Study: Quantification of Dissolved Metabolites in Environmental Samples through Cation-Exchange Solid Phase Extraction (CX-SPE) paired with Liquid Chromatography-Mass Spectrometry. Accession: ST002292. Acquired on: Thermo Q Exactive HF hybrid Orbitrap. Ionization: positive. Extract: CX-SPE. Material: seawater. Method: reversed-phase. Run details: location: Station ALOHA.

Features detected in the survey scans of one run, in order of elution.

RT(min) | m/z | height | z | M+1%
0.70 | 271.905 | 3.7e5 | - | -
0.70 | 103.051 | 3.7e5 | - | -
0.70 | 312.932 | 3.4e5 | - | -
0.70 | 227.954 | 2.7e5 | - | -
0.70 | 144.982 | 2.5e5 | - | -
0.70 | 397.909 | 2.5e5 | - | -
0.70 | 187.071 | 2.2e5 | - | -
0.70 | 191.103 | 2.2e5 | - | -
0.70 | 198.085 | 2.1e5 | - | -
0.70 | 379.150 | 2.0e5 | - | -
0.70 | 497.095 | 2.0e5 | - | -
0.70 | 182.970 | 1.9e5 | - | -
0.70 | 90.055 | 1.8e5 | - | -
0.70 | 430.196 | 1.7e5 | - | -
0.70 | 180.087 | 1.6e5 | - | -
0.70 | 306.156 | 1.6e5 | - | -
0.70 | 188.035 | 1.6e5 | - | -
0.70 | 141.066 | 1.5e5 | - | -
0.70 | 163.071 | 1.5e5 | - | -
0.70 | 308.134 | 1.3e5 | - | -
0.70 | 626.062 | 1.3e5 | - | -
0.70 | 268.981 | 1.2e5 | - | -
0.70 | 519.078 | 1.1e5 | - | -
0.70 | 185.056 | 1.0e5 | - | -
0.70 | 731.302 | 7.9e4 | - | -
0.70 | 224.113 | 4.5e5 | - | -
0.70 | 132.066 | 4.4e5 | - | -
0.70 | 194.102 | 4.3e5 | - | -
0.70 | 337.153 | 4.2e5 | - | -
0.70 | 219.098 | 4.2e5 | - | -
0.70 | 263.124 | 4.1e5 | - | -
0.70 | 189.087 | 3.9e5 | - | -
0.70 | 175.071 | 3.9e5 | - | -
0.70 | 111.056 | 3.7e5 | - | -
0.70 | 134.045 | 3.5e5 | - | -
0.70 | 192.087 | 3.0e5 | - | -
0.70 | 266.123 | 3.0e5 | - | -
0.70 | 247.129 | 3.0e5 | - | -
0.70 | 128.071 | 2.7e5 | - | -
0.70 | 118.061 | 2.6e5 | - | -
